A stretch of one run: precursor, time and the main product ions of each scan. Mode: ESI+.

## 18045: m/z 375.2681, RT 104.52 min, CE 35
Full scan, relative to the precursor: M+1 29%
{"peak_mz": [130.9954, 143.0734, 145.1390, 157.0027, 159.1094, 160.9420, 171.1027, 185.1487, 187.0570, 195.1489, 197.1361, 213.1221, 231.1289, 235.1767, 239.2490, 249.2204, 265.3347, 267.2983, 273.2234, 277.1219, 290.1991, 291.1906, 295.2942, 305.3411, 319.3569, 347.3691, 356.3420, 357.3470], "height": [32, 29, 20, 31, 35, 24, 39, 33, 37, 43, 19, 77, 20, 26, 30, 33, 20, 21, 20, 32, 52, 100, 29, 41, 35, 50, 25, 72]}

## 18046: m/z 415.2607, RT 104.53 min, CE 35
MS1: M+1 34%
{"peak_mz": [193.0974, 209.0974, 210.1097, 211.1365, 223.1434, 227.0473, 237.1354, 251.1740, 255.2646, 261.2146, 267.1623, 271.2305, 283.1211, 285.1162, 301.1775, 325.2353, 327.1199, 337.1779, 341.1699, 353.1193, 355.4048, 357.3549, 365.3117, 383.2343, 384.2401, 387.4164, 396.2775, 397.4004], "height": [8, 29, 9, 12, 18, 10, 8, 8, 33, 34, 18, 8, 26, 9, 9, 13, 55, 13, 27, 11, 8, 10, 22, 33, 10, 8, 55, 100]}

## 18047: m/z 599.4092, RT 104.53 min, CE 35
{"peak_mz": [221.1058, 285.2603, 307.1910, 355.2400, 359.3469, 377.2881, 401.1694, 413.3657, 431.2775, 447.0512, 452.2221, 469.4250, 481.4205, 505.2145, 507.4637, 508.7783, 522.7382, 525.2914, 527.5106, 539.2150, 541.4809, 549.4374, 553.6223, 555.5721, 563.4423, 567.5042, 580.6010, 581.4879], "height": [8, 6, 8, 10, 7, 7, 6, 9, 8, 10, 6, 6, 10, 6, 28, 7, 7, 7, 7, 22, 21, 20, 8, 7, 7, 48, 39, 100]}

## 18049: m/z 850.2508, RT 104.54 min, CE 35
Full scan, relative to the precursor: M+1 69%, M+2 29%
{"peak_mz": [447.2656, 503.6555, 520.1202, 555.6946, 563.5464, 587.1766, 589.4831, 590.7548, 607.2186, 646.6091, 650.5383, 675.7145, 677.4939, 719.7502, 726.6341, 729.7540, 744.7762, 771.9692, 782.5106, 789.4554, 790.5953, 792.4481, 804.7247, 806.8526, 816.9166, 822.0259, 832.8060, 833.8347], "height": [23, 19, 17, 14, 40, 13, 17, 14, 14, 16, 13, 13, 15, 18, 18, 13, 14, 22, 13, 21, 25, 39, 31, 33, 17, 19, 100, 34]}

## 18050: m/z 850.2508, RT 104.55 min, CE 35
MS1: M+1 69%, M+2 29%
{"peak_mz": [451.7104, 493.2308, 511.2304, 560.9792, 563.8066, 577.5759, 594.3900, 599.3849, 605.7110, 610.6539, 619.3951, 629.5966, 647.3514, 655.5201, 657.4713, 659.6835, 669.7519, 677.7217, 699.6754, 737.6155, 777.3891, 790.9131, 807.5121, 808.5139, 819.1658, 821.7054, 833.8364, 834.9375], "height": [24, 21, 16, 16, 19, 22, 20, 16, 19, 15, 28, 26, 17, 15, 58, 14, 16, 22, 15, 15, 15, 15, 15, 23, 30, 15, 76, 100]}

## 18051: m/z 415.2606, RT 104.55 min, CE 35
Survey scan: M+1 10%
{"peak_mz": [122.9412, 197.0939, 209.2538, 210.9667, 223.2237, 225.1485, 227.1071, 255.1987, 261.0643, 283.0762, 311.2364, 327.1844, 329.2807, 337.2899, 341.1546, 341.9113, 344.7731, 347.1276, 351.3520, 353.8116, 357.0729, 365.2789, 369.0356, 379.1694, 383.2305, 396.4511, 397.3346, 398.2830], "height": [11, 12, 26, 11, 12, 10, 11, 53, 31, 21, 13, 46, 13, 10, 19, 10, 15, 14, 11, 9, 17, 14, 16, 16, 41, 33, 100, 11]}

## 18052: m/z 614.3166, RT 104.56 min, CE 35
{"peak_mz": [251.1957, 279.1216, 367.3394, 381.4011, 383.3513, 395.3198, 423.2983, 439.3826, 441.2117, 455.4570, 483.5043, 509.5700, 512.4811, 525.3271, 528.3886, 539.3566, 553.5845, 554.4500, 555.4774, 556.6363, 567.5476, 568.4052, 577.6498, 582.5800, 583.6314, 585.4625, 595.5064, 596.5287], "height": [14, 16, 20, 14, 30, 16, 14, 32, 25, 21, 17, 18, 14, 31, 17, 17, 21, 15, 55, 19, 51, 24, 14, 15, 21, 14, 99, 100]}

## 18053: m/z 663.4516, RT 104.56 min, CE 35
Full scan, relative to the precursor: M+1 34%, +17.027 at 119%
{"peak_mz": [495.2617, 497.8279, 551.3102, 607.4619], "height": [8, 8, 53, 100]}

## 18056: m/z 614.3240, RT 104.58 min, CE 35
{"peak_mz": [195.1468, 237.3007, 255.2197, 309.3144, 347.3425, 415.3593, 417.2319, 427.4594, 441.4811, 444.3465, 465.2410, 474.7036, 522.9741, 525.3673, 539.4858, 554.4801, 555.4769, 556.6393, 567.6200, 568.6080, 571.0886, 571.9471, 577.8104, 581.5066, 585.6494, 595.6415, 596.4631, 597.5637], "height": [9, 9, 12, 9, 12, 9, 11, 9, 14, 9, 12, 15, 11, 15, 17, 14, 62, 30, 37, 17, 14, 9, 18, 11, 12, 100, 48, 16]}

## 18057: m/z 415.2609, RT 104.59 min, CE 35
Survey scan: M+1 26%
{"peak_mz": [153.0142, 199.0456, 208.9778, 211.0546, 221.1290, 223.0161, 225.2160, 227.1006, 253.0001, 255.1644, 261.2664, 265.0644, 267.1909, 271.2423, 282.9071, 299.2266, 311.1764, 327.2527, 329.1189, 339.2393, 341.2084, 355.3439, 365.2829, 369.2946, 379.2997, 383.1810, 387.4389, 397.3749], "height": [13, 17, 43, 13, 14, 23, 22, 16, 14, 59, 30, 12, 31, 28, 17, 14, 24, 100, 15, 20, 39, 15, 28, 18, 17, 34, 13, 91]}

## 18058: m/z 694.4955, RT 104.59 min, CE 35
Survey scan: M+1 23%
{"peak_mz": [303.2515, 319.1514, 337.2242, 356.4104, 386.1979, 424.2213, 426.2781, 438.3433, 439.2432, 447.4272, 456.9670, 470.5469, 533.4057, 543.6917, 577.3406, 601.8769, 605.4428, 606.5571, 613.9709, 619.1725, 631.8889, 634.7350, 635.6830, 648.4562, 658.5480, 675.6888, 676.6002, 677.5284], "height": [15, 15, 27, 24, 16, 28, 14, 13, 15, 17, 32, 17, 17, 48, 30, 28, 36, 16, 14, 33, 31, 50, 17, 37, 30, 100, 76, 31]}

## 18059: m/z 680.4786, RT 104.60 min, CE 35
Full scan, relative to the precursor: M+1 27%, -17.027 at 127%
{"peak_mz": [218.0448, 327.3160, 334.3066, 361.4262, 397.3236, 398.4029, 422.2310, 428.4008, 434.0450, 451.0834, 470.7443, 495.3967, 496.4658, 503.6057, 505.2601, 509.5441, 524.2916, 554.4766, 605.6230, 606.6743, 619.5070, 622.4260, 623.4900, 624.3185, 633.0428, 637.8699, 661.6576, 662.5641], "height": [11, 12, 20, 12, 17, 12, 14, 13, 21, 19, 10, 19, 14, 22, 13, 11, 9, 9, 15, 11, 21, 30, 16, 18, 23, 14, 30, 100]}

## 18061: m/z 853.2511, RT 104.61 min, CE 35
{"peak_mz": [376.2999, 485.3195, 506.9485, 523.1642, 539.2396, 553.2079, 559.5364, 587.6086, 620.7841, 622.7186, 647.5843, 648.8654, 657.5787, 661.8970, 718.5413, 750.7336, 751.6046, 753.3034, 790.8241, 793.4341, 794.6332, 796.0182, 806.5685, 808.5704, 817.7313, 825.2980, 834.5836, 835.4048], "height": [34, 23, 24, 32, 27, 28, 27, 33, 22, 21, 43, 34, 74, 23, 22, 31, 22, 43, 26, 50, 22, 94, 21, 25, 44, 44, 50, 100]}

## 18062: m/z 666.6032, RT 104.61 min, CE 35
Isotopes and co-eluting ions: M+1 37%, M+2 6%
{"peak_mz": [259.2101, 269.1368, 277.1502, 337.3367, 353.1500, 417.4948, 477.7041, 512.7103, 523.2081, 539.6880, 542.4402, 545.5079, 564.6077, 570.4665, 577.4311, 579.5032, 580.7822, 581.6032, 605.9306, 608.9517, 611.3367, 621.5457, 625.6639, 632.7712, 635.6896, 648.6614, 649.4905, 650.6603], "height": [19, 8, 10, 8, 15, 8, 15, 9, 8, 10, 9, 13, 11, 7, 9, 51, 7, 9, 11, 10, 25, 10, 17, 12, 13, 88, 100, 31]}

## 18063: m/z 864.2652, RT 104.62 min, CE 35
{"peak_mz": [448.8981, 487.2679, 550.6437, 571.5442, 591.5874, 593.7974, 595.1556, 601.7800, 611.2009, 631.8135, 635.5875, 647.4512, 649.4246, 662.6411, 687.5466, 693.7225, 756.8704, 775.7543, 779.3088, 788.5345, 803.2991, 805.6248, 817.7090, 819.1286, 819.7924, 845.7211, 846.5983, 847.4714], "height": [33, 23, 38, 23, 22, 23, 24, 70, 25, 31, 42, 32, 22, 49, 22, 29, 23, 30, 27, 28, 65, 94, 51, 66, 61, 86, 100, 27]}

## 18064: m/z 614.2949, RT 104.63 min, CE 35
{"peak_mz": [301.0092, 325.0901, 345.8568, 353.3292, 367.3749, 423.4167, 441.4175, 469.3313, 479.1443, 483.2043, 509.5252, 510.3735, 515.3842, 525.4904, 539.4786, 553.4586, 555.4480, 556.8559, 567.9904, 568.8841, 569.9432, 570.7571, 581.4910, 585.7512, 587.5615, 595.4173, 596.5498, 597.4875], "height": [13, 15, 14, 13, 21, 15, 13, 12, 11, 12, 15, 12, 16, 23, 20, 11, 59, 23, 63, 26, 19, 11, 19, 18, 14, 100, 91, 16]}

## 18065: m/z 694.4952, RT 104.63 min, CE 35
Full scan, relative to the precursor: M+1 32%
{"peak_mz": [258.3137, 411.3583, 425.1226, 459.3290, 495.8561, 504.6698, 522.5983, 537.4719, 541.5701, 550.0047, 551.3697, 559.5387, 566.6293, 593.4687, 606.1628, 607.7542, 624.7412, 632.1095, 633.6223, 635.6203, 636.6674, 647.6729, 648.5865, 650.5743, 658.7480, 663.8276, 675.7133, 676.7916], "height": [16, 23, 24, 24, 21, 16, 44, 15, 18, 17, 21, 30, 25, 16, 28, 15, 23, 16, 47, 43, 36, 15, 18, 19, 16, 25, 100, 72]}

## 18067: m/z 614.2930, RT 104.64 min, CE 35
{"peak_mz": [237.1626, 309.3719, 311.1379, 322.9689, 327.1335, 341.2409, 365.3436, 373.6845, 441.3271, 467.4749, 483.3946, 487.2034, 499.3619, 509.4951, 513.2104, 525.5292, 528.4401, 538.7525, 539.4733, 553.4310, 555.6133, 567.3452, 568.5166, 569.7391, 582.5143, 595.5879, 596.4888, 597.5165], "height": [11, 10, 17, 12, 10, 12, 17, 12, 23, 10, 18, 10, 23, 20, 11, 16, 10, 13, 13, 13, 60, 27, 13, 19, 14, 100, 39, 13]}

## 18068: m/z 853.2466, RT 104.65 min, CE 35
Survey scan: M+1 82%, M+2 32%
{"peak_mz": [404.3054, 441.1119, 445.3696, 479.3132, 481.3857, 501.4669, 507.3840, 527.3646, 542.8152, 551.5229, 579.3429, 607.2161, 636.6132, 657.5386, 681.6236, 694.2661, 718.8096, 720.9984, 725.4588, 751.5914, 777.7258, 792.1490, 793.5253, 806.7240, 807.7953, 810.0637, 834.6460, 835.6866], "height": [39, 19, 18, 16, 17, 26, 32, 50, 22, 19, 23, 16, 16, 100, 20, 29, 20, 16, 27, 19, 26, 24, 54, 24, 63, 30, 73, 47]}

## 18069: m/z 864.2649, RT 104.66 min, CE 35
{"peak_mz": [266.9704, 281.1486, 341.2953, 355.1407, 371.0237, 429.2106, 445.0158, 544.4037, 547.4520, 574.8586, 671.5987, 690.6424, 709.6531, 728.1993, 767.6780, 775.5026, 790.7892, 803.7109, 804.8386, 806.6285, 807.8737, 808.9083, 814.7236, 818.8668, 828.4533, 846.6536, 847.5018, 848.2393], "height": [14, 62, 54, 100, 33, 36, 38, 11, 14, 17, 10, 15, 16, 13, 9, 9, 12, 14, 9, 27, 20, 10, 9, 12, 11, 45, 49, 27]}

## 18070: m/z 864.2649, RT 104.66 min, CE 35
{"peak_mz": [309.0882, 403.2473, 423.7175, 473.5190, 551.4670, 569.6427, 571.3224, 580.5397, 631.8231, 666.0574, 733.6668, 746.8946, 761.6605, 763.8016, 775.5045, 789.7792, 790.7556, 803.6481, 804.6674, 805.6371, 817.5600, 818.2175, 818.8560, 819.9263, 833.8196, 836.1298, 845.6575, 846.4931], "height": [42, 24, 21, 36, 19, 19, 43, 44, 28, 25, 18, 21, 19, 27, 61, 76, 22, 82, 20, 37, 24, 34, 22, 24, 18, 25, 100, 40]}

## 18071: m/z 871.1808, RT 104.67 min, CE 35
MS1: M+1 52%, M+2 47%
{"peak_mz": [403.4254, 462.5232, 497.4890, 501.3691, 533.2758, 556.7814, 560.7391, 564.7840, 568.3301, 624.5523, 653.2189, 656.8909, 695.2639, 709.3334, 728.9717, 739.6921, 740.6058, 743.2269, 750.4468, 768.5808, 769.9296, 784.5092, 811.3682, 813.5891, 824.8838, 825.9337, 852.9447, 853.9870], "height": [16, 24, 17, 19, 28, 14, 19, 25, 13, 25, 17, 16, 18, 18, 15, 22, 15, 17, 14, 24, 16, 21, 19, 17, 17, 35, 20, 100]}

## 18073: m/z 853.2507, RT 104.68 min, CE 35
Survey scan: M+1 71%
{"peak_mz": [327.7313, 419.4843, 423.1747, 455.3464, 498.3657, 523.4814, 593.5584, 618.5391, 620.6630, 647.4866, 657.6609, 681.9294, 703.4631, 708.3676, 723.6762, 737.5884, 764.7758, 765.7324, 779.5463, 792.2739, 794.8367, 795.8794, 807.7718, 808.9690, 820.5253, 823.6754, 834.8284, 835.9631], "height": [22, 30, 25, 27, 50, 39, 34, 23, 30, 29, 100, 53, 26, 44, 31, 30, 27, 22, 35, 31, 50, 63, 57, 27, 46, 26, 60, 64]}

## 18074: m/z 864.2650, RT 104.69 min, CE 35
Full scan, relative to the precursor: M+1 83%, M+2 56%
{"peak_mz": [461.1174, 477.4835, 509.2357, 522.7189, 547.5804, 569.5842, 579.8077, 587.5878, 615.5783, 617.5002, 675.7255, 689.4710, 730.3826, 731.3481, 733.6191, 777.5230, 789.7283, 801.7141, 803.6698, 805.6960, 816.5871, 817.9791, 819.6121, 827.8408, 828.8554, 845.6678, 846.5706, 854.8519], "height": [10, 21, 21, 12, 16, 11, 19, 12, 10, 12, 17, 19, 15, 15, 17, 17, 16, 19, 72, 20, 15, 14, 31, 16, 11, 100, 29, 15]}

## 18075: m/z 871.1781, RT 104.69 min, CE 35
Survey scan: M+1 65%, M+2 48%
{"peak_mz": [424.2710, 440.3792, 537.4777, 557.4161, 562.4823, 597.9844, 615.6883, 618.6292, 670.8478, 678.7040, 697.7980, 699.7656, 701.5289, 710.7306, 738.7114, 751.3428, 783.1658, 797.8434, 809.0498, 810.0649, 811.9178, 813.2042, 824.6002, 828.4057, 834.8749, 843.4502, 852.9189, 853.8049], "height": [23, 11, 12, 13, 13, 12, 15, 20, 13, 11, 16, 14, 15, 12, 16, 13, 12, 15, 16, 30, 15, 29, 12, 17, 19, 15, 92, 100]}

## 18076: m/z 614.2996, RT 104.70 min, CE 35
{"peak_mz": [235.0837, 295.0867, 403.6594, 409.3679, 431.2187, 441.1402, 447.4916, 481.1597, 482.4341, 483.2587, 485.4805, 487.4716, 509.4957, 511.4940, 525.4645, 527.8313, 539.7115, 551.1143, 553.3051, 555.4694, 567.5020, 568.4777, 569.6382, 581.7326, 586.2526, 595.5779, 596.6086, 597.6861], "height": [10, 16, 14, 10, 9, 14, 9, 20, 14, 11, 11, 10, 12, 12, 30, 10, 19, 10, 29, 33, 33, 15, 17, 12, 10, 100, 49, 18]}

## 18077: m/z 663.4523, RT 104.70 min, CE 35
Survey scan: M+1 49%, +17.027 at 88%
{"peak_mz": [495.2775, 497.7236, 551.4246, 607.3715, 644.7260, 645.6345], "height": [7, 6, 51, 100, 4, 7]}

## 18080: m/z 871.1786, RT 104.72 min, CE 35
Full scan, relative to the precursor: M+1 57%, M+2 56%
{"peak_mz": [354.0964, 363.0712, 365.3470, 403.4328, 495.5341, 543.7971, 580.3358, 598.4587, 601.8019, 628.0323, 683.6147, 702.2560, 726.1078, 727.7515, 741.7266, 782.6597, 783.4673, 796.6854, 808.6629, 811.7074, 813.2386, 824.5234, 825.5864, 826.8150, 827.6141, 841.9033, 852.7877, 853.6811], "height": [19, 16, 41, 16, 15, 17, 39, 22, 18, 20, 16, 36, 17, 23, 15, 32, 17, 26, 18, 31, 36, 20, 30, 20, 24, 19, 49, 100]}

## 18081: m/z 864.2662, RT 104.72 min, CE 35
{"peak_mz": [267.2281, 281.0303, 310.9057, 325.1606, 327.0038, 341.0099, 355.1169, 371.0363, 428.9896, 444.9720, 503.2703, 557.5376, 610.8790, 645.7884, 657.6197, 675.3929, 679.4365, 704.0854, 718.1269, 761.0091, 783.7138, 797.3983, 805.5268, 819.8434, 820.6320, 821.8436, 846.4278, 847.4902], "height": [20, 35, 16, 23, 13, 22, 100, 61, 19, 41, 36, 17, 13, 18, 11, 11, 12, 11, 11, 12, 12, 12, 11, 17, 15, 12, 43, 41]}

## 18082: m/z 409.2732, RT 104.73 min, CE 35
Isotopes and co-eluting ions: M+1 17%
{"peak_mz": [193.0912, 199.1127, 201.2101, 225.0597, 243.2158, 267.1783, 271.2220, 281.1962, 282.1685, 299.3015, 351.2694, 373.3941, 391.3547], "height": [9, 5, 5, 5, 6, 6, 4, 7, 6, 100, 4, 4, 29]}

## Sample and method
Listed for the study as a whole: Petroselinum crispum, blank sample
Acquired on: LTQ-FT (Thermo Fisher Scientific)
This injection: organism: Petroselinum crispum; treatment: cultivation shelf grown; tissue: root; cultivar: Paramount
Study: LC-MS analysis of parsley
